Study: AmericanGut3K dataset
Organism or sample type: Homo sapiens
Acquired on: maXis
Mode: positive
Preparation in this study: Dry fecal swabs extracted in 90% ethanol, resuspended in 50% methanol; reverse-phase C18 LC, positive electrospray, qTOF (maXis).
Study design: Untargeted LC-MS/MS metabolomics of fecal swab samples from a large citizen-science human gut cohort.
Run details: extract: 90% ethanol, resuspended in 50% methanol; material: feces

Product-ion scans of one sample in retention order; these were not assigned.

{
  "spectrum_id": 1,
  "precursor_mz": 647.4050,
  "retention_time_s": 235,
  "peak_list": [[89.0616, 13], [133.0880, 11], [177.1119, 7], [215.1286, 100], [216.1312, 14], [221.1360, 5], [259.1555, 21], [303.1798, 14], [417.2585, 4], [611.3614, 12], [612.3661, 4], [629.3748, 25], [630.3836, 9], [647.4056, 44]]
}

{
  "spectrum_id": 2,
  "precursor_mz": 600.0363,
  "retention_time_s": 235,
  "peak_list": [[80.0554, 11], [87.0471, 36], [89.0606, 94], [102.0705, 21], [124.0816, 14], [131.0729, 21], [133.0869, 100], [144.0798, 17], [146.0947, 21], [155.1005, 15], [177.1123, 45], [188.1068, 20], [199.1304, 17], [215.1296, 33], [221.1403, 28], [243.1558, 15], [265.1607, 11], [295.6919, 11], [345.8739, 13], [592.3493, 12], [597.0136, 12], [598.0281, 12]]
}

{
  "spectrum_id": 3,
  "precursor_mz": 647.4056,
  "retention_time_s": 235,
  "peak_list": [[89.0591, 8], [133.0878, 16], [177.1118, 4], [197.1171, 4], [215.1281, 100], [216.1288, 8], [241.1469, 5], [259.1557, 17], [303.1839, 8], [611.3640, 18], [629.3763, 21], [630.3801, 9], [647.4067, 38]]
}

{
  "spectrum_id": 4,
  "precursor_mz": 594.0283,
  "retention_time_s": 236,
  "peak_list": [[87.0459, 29], [89.0608, 92], [95.0550, 11], [102.0713, 18], [131.0687, 15], [133.0876, 100], [146.0948, 44], [155.1021, 25], [168.1089, 24], [177.1126, 96], [199.1224, 19], [219.1229, 21], [221.1401, 35], [225.1886, 16], [230.1603, 12], [243.1525, 19], [288.1882, 11], [298.1843, 17], [317.7090, 11], [332.7030, 11], [350.2292, 12], [415.2495, 12]]
}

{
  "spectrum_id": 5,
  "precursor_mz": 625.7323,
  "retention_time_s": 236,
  "peak_list": [[89.0602, 8], [133.0873, 10], [245.9369, 6], [247.9346, 6], [274.9308, 5], [287.9477, 5], [331.9555, 5], [393.9690, 8], [413.9762, 5], [455.9889, 4], [475.9913, 7], [477.9924, 5], [540.0050, 12], [541.0083, 5], [558.0182, 6], [622.0298, 100], [623.0314, 55], [624.0336, 10]]
}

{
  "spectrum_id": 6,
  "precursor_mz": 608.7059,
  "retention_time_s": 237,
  "peak_list": [[87.0453, 31], [89.0612, 95], [102.0685, 24], [113.0569, 13], [124.0816, 50], [133.0867, 99], [134.0883, 18], [144.0783, 18], [146.0926, 21], [177.1137, 100], [199.1281, 40], [221.1387, 65], [228.2399, 13], [243.1561, 21], [244.1628, 16], [265.1668, 39], [397.2466, 21], [415.2587, 19], [530.6538, 16], [584.3541, 16], [585.2617, 15], [605.3860, 29]]
}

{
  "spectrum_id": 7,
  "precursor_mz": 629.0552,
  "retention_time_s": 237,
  "peak_list": [[87.0455, 29], [89.0609, 100], [90.0652, 18], [117.0908, 27], [133.0857, 95], [134.0910, 23], [144.0779, 32], [146.0943, 21], [155.0998, 29], [166.0932, 26], [177.1133, 69], [197.1201, 16], [199.1297, 31], [210.1174, 23], [221.1402, 43], [243.1525, 28], [287.1783, 18], [295.7006, 18], [300.1299, 16], [320.8846, 15], [365.1497, 15], [444.2853, 16]]
}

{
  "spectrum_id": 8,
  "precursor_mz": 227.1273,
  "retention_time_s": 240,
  "peak_list": [[84.9388, 8], [125.0576, 9], [167.1473, 6], [181.1643, 17], [181.9447, 11], [186.9577, 5], [189.0346, 9], [227.1286, 100]]
}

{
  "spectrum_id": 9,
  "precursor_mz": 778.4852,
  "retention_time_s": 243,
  "peak_list": [[89.0605, 12], [108.0527, 11], [126.0895, 11], [143.0722, 11], [170.1151, 11], [171.0668, 11], [197.1199, 12], [215.1298, 100], [216.1301, 18], [241.1421, 19], [299.1446, 15], [368.1475, 13], [421.1305, 11], [423.1454, 13], [453.2108, 14], [466.0977, 11], [570.0948, 12], [619.0098, 12], [716.1049, 11], [736.6934, 12], [761.4498, 24], [778.4783, 69]]
}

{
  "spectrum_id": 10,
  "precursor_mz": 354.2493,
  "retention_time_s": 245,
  "peak_list": [[83.0881, 5], [121.0668, 4], [125.0391, 5], [143.1079, 100], [144.0852, 4], [144.1110, 4], [145.0984, 5], [166.0846, 4], [211.0929, 6], [280.2587, 5], [313.0435, 6], [324.1492, 4], [337.2270, 17], [352.1006, 4]]
}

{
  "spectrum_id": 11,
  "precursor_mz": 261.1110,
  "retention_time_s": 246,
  "peak_list": [[125.0986, 18], [141.0764, 10], [151.1133, 6], [155.1413, 4], [163.1500, 5], [176.8565, 4], [177.2232, 5], [189.0195, 5], [214.2145, 7], [216.1724, 5], [232.0333, 5], [235.0716, 6], [261.1122, 100]]
}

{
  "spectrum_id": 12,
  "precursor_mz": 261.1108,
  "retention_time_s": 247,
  "peak_list": [[88.0784, 6], [105.0700, 9], [107.0881, 9], [141.1246, 8], [158.0888, 6], [171.0530, 7], [175.1137, 7], [190.9585, 6], [223.0493, 5], [225.1510, 4], [225.8926, 7], [232.1328, 5], [238.2956, 7], [239.0148, 5], [239.9400, 5], [243.1033, 7], [243.1512, 6], [246.0548, 6], [246.1241, 12], [253.8756, 6], [259.0826, 6], [261.1112, 100]]
}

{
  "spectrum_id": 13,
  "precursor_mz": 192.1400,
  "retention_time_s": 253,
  "peak_list": [[98.9738, 4], [100.0731, 4], [119.0486, 42], [144.0499, 12], [150.0900, 7], [167.9848, 7], [187.0102, 6], [192.1381, 100]]
}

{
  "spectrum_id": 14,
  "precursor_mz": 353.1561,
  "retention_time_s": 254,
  "peak_list": [[119.0920, 6], [121.0660, 5], [123.0814, 5], [131.0874, 13], [133.0545, 7], [175.1133, 16], [195.1261, 6], [206.9838, 5], [211.1321, 9], [235.1211, 5], [235.1415, 8], [246.1331, 5], [250.9454, 6], [263.1950, 6], [293.1374, 13], [294.1389, 5], [306.9512, 5], [317.2474, 5], [328.0113, 5], [343.6935, 6], [351.2429, 6], [353.1598, 100]]
}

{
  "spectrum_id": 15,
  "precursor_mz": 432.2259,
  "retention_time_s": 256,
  "peak_list": [[119.0855, 32], [120.0917, 10], [121.0972, 9], [142.0789, 12], [175.1102, 34], [176.1187, 8], [177.1329, 12], [180.1437, 7], [187.0971, 7], [235.1346, 100], [236.1385, 21], [237.1497, 10], [293.8254, 7], [295.1577, 87], [297.1671, 8], [298.1743, 8], [299.2050, 11], [331.1736, 8], [355.1676, 10], [357.1937, 7], [368.2266, 8], [373.2850, 7]]
}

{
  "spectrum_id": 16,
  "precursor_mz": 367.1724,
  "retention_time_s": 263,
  "peak_list": [[107.0842, 7], [123.1185, 12], [132.0085, 7], [133.1050, 8], [139.0409, 11], [143.0852, 8], [161.0943, 8], [165.1239, 7], [175.1166, 6], [181.0984, 7], [191.0897, 5], [195.0963, 6], [228.1748, 8], [239.0418, 6], [247.1259, 16], [271.1561, 8], [307.1528, 23], [308.1517, 10], [341.9071, 6], [353.0215, 7], [365.1948, 11], [367.1764, 100]]
}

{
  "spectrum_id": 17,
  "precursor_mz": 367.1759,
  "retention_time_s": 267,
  "peak_list": [[93.0724, 42], [97.0691, 60], [109.0659, 48], [109.1005, 45], [147.1195, 87], [165.1307, 56], [185.0353, 68], [206.9277, 29], [225.1465, 69], [227.1432, 40], [247.1314, 100], [248.2135, 37], [249.0814, 32], [298.2065, 29], [307.1565, 56], [308.1573, 29], [327.1272, 40], [329.0231, 35], [332.1927, 76], [365.0353, 73], [365.1772, 82], [365.3246, 53]]
}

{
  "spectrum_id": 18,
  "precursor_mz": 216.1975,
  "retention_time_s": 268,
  "peak_list": [[87.0440, 5], [114.1024, 4], [156.1754, 8], [174.1348, 4], [174.1873, 98], [176.9400, 4], [198.1895, 6], [206.1097, 5], [216.1959, 100]]
}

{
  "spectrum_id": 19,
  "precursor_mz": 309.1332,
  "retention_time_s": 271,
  "peak_list": [[85.0637, 9], [89.0626, 8], [109.1033, 6], [133.0811, 8], [133.0998, 9], [137.0716, 8], [151.1042, 9], [164.0262, 6], [176.0661, 11], [185.1509, 8], [211.0695, 8], [222.9435, 8], [231.0629, 8], [233.0692, 6], [242.9517, 8], [249.1099, 11], [250.1799, 9], [266.1339, 7], [290.8925, 8], [307.1629, 15], [307.1976, 8], [309.1325, 100]]
}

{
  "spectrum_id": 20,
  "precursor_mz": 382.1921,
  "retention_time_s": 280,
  "peak_list": [[91.0554, 6], [121.1028, 56], [122.1061, 14], [137.0569, 7], [137.1323, 6], [143.1082, 7], [149.0988, 6], [161.1345, 20], [162.1373, 6], [186.0263, 6], [201.1331, 6], [212.9035, 6], [240.2332, 16], [261.1470, 22], [263.1288, 7], [272.8904, 6], [303.1684, 6], [321.1685, 100], [323.1481, 31], [363.3048, 10], [366.3383, 8], [382.1911, 83]]
}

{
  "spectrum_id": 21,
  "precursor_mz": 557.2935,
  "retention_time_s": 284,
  "peak_list": [[117.0925, 51], [127.0947, 7], [133.0881, 7], [147.1115, 5], [175.1342, 18], [198.1345, 6], [225.0357, 5], [228.0837, 6], [234.1400, 6], [245.1356, 7], [265.1654, 6], [277.1436, 7], [291.2248, 13], [349.1686, 6], [349.2881, 6], [473.7728, 9], [529.3084, 6], [537.3642, 6], [541.3860, 46], [554.3163, 9], [555.2398, 16], [557.2972, 100]]
}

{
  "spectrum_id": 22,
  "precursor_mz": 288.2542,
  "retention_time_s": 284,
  "peak_list": [[79.0575, 6], [81.0339, 6], [83.0504, 8], [88.0757, 12], [95.0859, 5], [107.0837, 7], [123.0629, 7], [145.0139, 4], [147.1072, 5], [153.1261, 10], [157.0964, 5], [181.0434, 6], [195.8683, 6], [199.0670, 6], [202.0887, 5], [213.1530, 5], [225.0934, 6], [241.1472, 6], [242.2451, 4], [243.1059, 6], [270.2345, 12], [288.2557, 100]]
}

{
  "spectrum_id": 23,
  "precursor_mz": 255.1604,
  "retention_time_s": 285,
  "peak_list": [[84.0780, 42], [133.0862, 42], [159.0765, 72], [168.8699, 70], [177.1255, 44], [197.1178, 56], [233.0196, 62], [239.0672, 38], [239.1557, 100], [243.0540, 62], [253.1445, 46]]
}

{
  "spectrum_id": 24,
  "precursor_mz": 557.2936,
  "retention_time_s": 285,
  "peak_list": [[93.0717, 12], [107.0715, 10], [117.0913, 19], [133.0867, 18], [151.1513, 11], [152.0954, 10], [175.1356, 26], [188.1052, 10], [233.1757, 14], [246.8061, 12], [256.1794, 9], [321.0505, 9], [334.1771, 13], [419.2213, 10], [497.3328, 9], [503.3226, 12], [511.0405, 10], [534.1500, 15], [541.3943, 16], [554.3387, 10], [555.3213, 12], [557.2927, 100]]
}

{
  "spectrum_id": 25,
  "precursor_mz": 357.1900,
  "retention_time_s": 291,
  "peak_list": [[119.0898, 6], [121.0922, 6], [152.8873, 6], [158.1252, 7], [171.1387, 4], [173.1375, 7], [185.0636, 5], [235.1328, 4], [239.1563, 7], [265.2226, 5], [285.2084, 6], [299.1907, 4], [303.2396, 5], [308.9125, 4], [313.0407, 6], [313.2313, 4], [322.0242, 6], [322.2552, 5], [331.9530, 4], [355.1265, 6], [355.2668, 9], [357.1863, 100]]
}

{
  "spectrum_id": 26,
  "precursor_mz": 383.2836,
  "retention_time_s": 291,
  "peak_list": [[171.1392, 100], [172.1432, 12], [365.2561, 16]]
}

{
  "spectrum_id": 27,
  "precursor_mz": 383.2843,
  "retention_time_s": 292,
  "peak_list": [[171.1390, 100], [172.1421, 12], [365.2538, 12]]
}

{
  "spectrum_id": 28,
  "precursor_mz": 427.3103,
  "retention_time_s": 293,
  "peak_list": [[171.1392, 100], [172.1423, 11], [409.2805, 16], [410.2809, 4]]
}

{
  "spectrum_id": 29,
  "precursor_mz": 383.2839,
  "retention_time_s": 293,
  "peak_list": [[171.1394, 100], [172.1420, 13], [365.2552, 11]]
}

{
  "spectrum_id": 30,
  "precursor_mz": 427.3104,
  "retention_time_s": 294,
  "peak_list": [[171.1396, 100], [172.1424, 13], [409.2802, 18], [410.2840, 5]]
}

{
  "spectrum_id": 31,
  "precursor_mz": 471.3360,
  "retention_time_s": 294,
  "peak_list": [[171.1393, 100], [172.1423, 11], [453.3065, 14], [454.3076, 4], [471.3366, 5]]
}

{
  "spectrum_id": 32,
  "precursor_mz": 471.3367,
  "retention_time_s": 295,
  "peak_list": [[171.1392, 100], [172.1427, 12], [453.3071, 17], [454.3105, 6], [471.3357, 4]]
}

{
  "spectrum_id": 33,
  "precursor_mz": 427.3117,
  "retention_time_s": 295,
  "peak_list": [[171.1393, 100], [172.1426, 13], [409.2798, 13]]
}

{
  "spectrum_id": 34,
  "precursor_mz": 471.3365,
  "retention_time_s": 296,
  "peak_list": [[171.1392, 100], [172.1421, 9], [453.3061, 17], [454.3109, 5], [471.3346, 4]]
}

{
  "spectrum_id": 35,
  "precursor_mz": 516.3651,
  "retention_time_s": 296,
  "peak_list": [[89.0603, 4], [133.0867, 5], [171.1392, 100], [172.1427, 10], [497.3325, 18], [498.3351, 4], [514.3590, 23]]
}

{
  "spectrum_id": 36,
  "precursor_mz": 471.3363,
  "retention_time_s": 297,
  "peak_list": [[171.1393, 100], [172.1428, 12], [453.3070, 14], [454.3109, 4]]
}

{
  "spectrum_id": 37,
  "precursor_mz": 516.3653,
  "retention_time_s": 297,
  "peak_list": [[89.0606, 4], [133.0871, 4], [171.1394, 100], [172.1429, 12], [497.3329, 21], [498.3371, 5], [514.3585, 27]]
}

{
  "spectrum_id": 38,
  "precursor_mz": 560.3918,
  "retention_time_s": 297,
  "peak_list": [[89.0607, 5], [133.0873, 6], [171.1393, 100], [172.1426, 11], [541.3591, 24], [542.3618, 6], [558.3853, 51]]
}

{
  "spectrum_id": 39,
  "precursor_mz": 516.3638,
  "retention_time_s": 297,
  "peak_list": [[89.0607, 5], [133.0869, 4], [171.1393, 100], [172.1425, 10], [497.3326, 21], [498.3358, 5], [514.3582, 26]]
}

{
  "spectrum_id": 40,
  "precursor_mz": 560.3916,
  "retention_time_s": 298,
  "peak_list": [[89.0608, 5], [133.0871, 6], [171.1393, 100], [172.1429, 11], [541.3578, 25], [542.3608, 7], [558.3851, 53]]
}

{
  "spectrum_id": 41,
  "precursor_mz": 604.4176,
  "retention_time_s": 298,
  "peak_list": [[89.0611, 5], [133.0869, 6], [171.1394, 100], [172.1423, 13], [585.3853, 15], [602.4112, 46]]
}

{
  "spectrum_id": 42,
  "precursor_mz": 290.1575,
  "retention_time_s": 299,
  "peak_list": [[99.1180, 4], [109.0935, 4], [111.1196, 4], [117.0694, 4], [126.0480, 4], [141.0228, 4], [161.0659, 15], [163.0267, 6], [171.1391, 15], [174.0755, 14], [181.0143, 6], [183.0792, 4], [189.0452, 14], [207.0533, 8], [218.1011, 10], [225.0732, 4], [227.1033, 3], [233.0685, 10], [237.1083, 4], [242.2499, 3], [251.0852, 4], [290.1587, 100]]
}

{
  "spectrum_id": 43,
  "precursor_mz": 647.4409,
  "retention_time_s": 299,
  "peak_list": [[89.0607, 8], [133.0869, 8], [171.1394, 100], [172.1433, 10], [629.4095, 16], [630.4150, 6], [647.4409, 25]]
}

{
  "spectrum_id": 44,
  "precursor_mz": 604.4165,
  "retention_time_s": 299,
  "peak_list": [[89.0612, 7], [133.0871, 6], [171.1393, 100], [172.1433, 11], [585.3841, 16], [586.3851, 5], [602.4109, 50]]
}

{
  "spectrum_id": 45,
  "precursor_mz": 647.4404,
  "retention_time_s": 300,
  "peak_list": [[89.0609, 7], [133.0869, 6], [171.1393, 100], [172.1430, 9], [629.4099, 10], [647.4414, 15]]
}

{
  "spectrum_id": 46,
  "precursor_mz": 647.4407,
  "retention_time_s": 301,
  "peak_list": [[89.0608, 5], [133.0872, 7], [171.1393, 100], [172.1425, 10], [629.4117, 9], [630.4128, 4], [647.4399, 17]]
}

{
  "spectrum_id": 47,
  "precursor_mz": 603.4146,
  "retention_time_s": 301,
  "peak_list": [[89.0604, 7], [133.0875, 6], [171.1393, 100], [172.1425, 11], [585.3836, 15], [586.3864, 5], [603.4156, 14]]
}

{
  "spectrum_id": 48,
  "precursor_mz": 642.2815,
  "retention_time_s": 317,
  "peak_list": [[107.0905, 15], [129.0728, 23], [157.1023, 15], [199.1502, 93], [200.1555, 17], [252.1668, 13], [257.1935, 19], [259.1695, 34], [323.2517, 13], [330.2170, 14], [341.1752, 21], [401.1909, 13], [461.2117, 16], [519.2682, 14], [521.2382, 70], [522.2391, 22], [579.2780, 26], [581.2591, 100], [639.2946, 95], [640.2708, 15], [640.3409, 20], [642.2865, 79]]
}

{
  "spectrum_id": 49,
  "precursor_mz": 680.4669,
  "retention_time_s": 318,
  "peak_list": [[89.0581, 6], [119.0858, 6], [171.1400, 4], [193.1020, 4], [199.1453, 7], [204.0480, 4], [268.0145, 4], [269.2216, 7], [295.1987, 5], [335.1647, 6], [336.1673, 7], [339.2606, 4], [349.1732, 4], [353.1765, 7], [379.2399, 6], [381.7529, 4], [423.1722, 6], [524.3223, 4], [677.4066, 7], [678.3405, 4], [678.4130, 8], [680.4636, 100]]
}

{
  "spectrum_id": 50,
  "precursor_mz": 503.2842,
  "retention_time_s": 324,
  "peak_list": [[89.0592, 5], [119.0872, 5], [121.0690, 4], [131.0880, 7], [171.1405, 9], [173.1441, 5], [189.1227, 6], [217.1567, 4], [245.1838, 4], [247.1724, 18], [249.2231, 5], [261.1859, 5], [307.1894, 5], [350.7977, 6], [367.2111, 12], [427.2374, 9], [440.1534, 7], [441.2663, 5], [458.1553, 5], [487.2568, 13], [501.3041, 10], [503.2832, 100]]
}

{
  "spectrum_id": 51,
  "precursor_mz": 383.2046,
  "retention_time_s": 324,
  "peak_list": [[104.0825, 6], [108.0912, 6], [116.9709, 4], [153.1274, 4], [179.1151, 8], [200.8864, 8], [220.8777, 5], [222.1951, 4], [231.1600, 6], [239.1458, 5], [253.0661, 6], [263.1751, 10], [309.0365, 4], [309.2383, 5], [309.7003, 4], [323.1884, 14], [345.8135, 4], [348.0668, 5], [381.1346, 6], [381.2025, 8], [383.2065, 100]]
}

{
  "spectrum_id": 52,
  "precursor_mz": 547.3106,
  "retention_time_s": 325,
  "peak_list": [[89.0604, 6], [124.0781, 5], [131.0854, 8], [133.1070, 5], [145.0990, 10], [171.1398, 12], [172.1415, 7], [173.1339, 9], [179.1109, 5], [230.1416, 5], [232.1291, 6], [235.1199, 5], [269.2065, 5], [351.2181, 8], [411.2396, 10], [423.1893, 5], [459.2811, 5], [471.2678, 9], [491.2360, 6], [544.3245, 7], [545.3299, 9], [547.3074, 100]]
}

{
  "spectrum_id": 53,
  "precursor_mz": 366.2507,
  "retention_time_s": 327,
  "peak_list": [[171.1393, 100], [171.2088, 4], [172.1443, 20], [245.1524, 5], [248.0309, 6], [345.2085, 11]]
}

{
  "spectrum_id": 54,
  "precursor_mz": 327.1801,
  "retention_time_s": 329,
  "peak_list": [[91.0542, 31], [99.1218, 12], [107.0838, 8], [125.9685, 8], [131.0864, 18], [132.0533, 7], [132.0895, 22], [133.1064, 7], [149.1362, 14], [171.0109, 9], [173.1340, 6], [185.0276, 7], [187.1184, 6], [207.1847, 9], [223.1306, 9], [239.2316, 8], [265.1216, 7], [294.1278, 9], [306.1174, 10], [307.2641, 9], [308.2103, 6], [327.1795, 100]]
}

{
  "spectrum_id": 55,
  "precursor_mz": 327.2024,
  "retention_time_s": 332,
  "peak_list": [[85.1019, 28], [91.0519, 45], [105.0745, 51], [117.0897, 32], [121.1021, 41], [131.0898, 31], [159.0013, 64], [163.1465, 43], [165.0894, 32], [171.0120, 65], [171.0813, 32], [177.0969, 50], [185.0266, 100], [189.0213, 31], [267.1938, 35], [275.1367, 27], [279.7951, 38], [286.3093, 32], [289.1477, 30], [325.1634, 24], [325.2591, 34]]
}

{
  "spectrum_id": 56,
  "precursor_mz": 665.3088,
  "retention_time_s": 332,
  "peak_list": [[133.0842, 24], [188.1131, 14], [225.1634, 12], [227.1795, 14], [254.1437, 11], [287.1939, 13], [367.1784, 15], [405.2505, 15], [425.2409, 12], [480.9365, 12], [487.2848, 12], [494.2957, 11], [545.2692, 28], [585.3272, 19], [605.2935, 24], [607.3123, 20], [660.0483, 11], [663.2747, 12], [663.3324, 14], [663.3703, 11], [663.4333, 12], [665.3174, 100]]
}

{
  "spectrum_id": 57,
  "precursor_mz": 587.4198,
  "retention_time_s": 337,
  "peak_list": [[89.0608, 5], [133.0875, 5], [199.1706, 100], [200.1739, 12], [569.3900, 21], [570.3954, 6], [587.4189, 18]]
}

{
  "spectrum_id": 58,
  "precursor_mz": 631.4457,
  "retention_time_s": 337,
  "peak_list": [[89.0607, 5], [133.0870, 5], [199.1706, 100], [200.1743, 13], [613.4162, 12], [614.4203, 4], [631.4465, 18]]
}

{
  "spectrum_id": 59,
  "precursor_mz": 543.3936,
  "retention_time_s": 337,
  "peak_list": [[133.0872, 4], [199.1705, 100], [200.1741, 13], [525.3630, 15], [526.3676, 5], [543.3928, 8]]
}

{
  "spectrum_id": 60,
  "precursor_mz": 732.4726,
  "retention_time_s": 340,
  "peak_list": [[89.0594, 13], [103.0408, 6], [121.1024, 7], [133.0872, 9], [167.0930, 5], [185.1361, 6], [199.1693, 100], [200.1748, 15], [257.1775, 7], [297.1872, 6], [325.2805, 8], [326.2782, 6], [371.1536, 5], [372.1745, 5], [387.1127, 7], [419.1789, 21], [574.8894, 5], [669.3379, 6], [673.3312, 7], [730.5265, 7], [730.7886, 6], [732.4661, 76]]
}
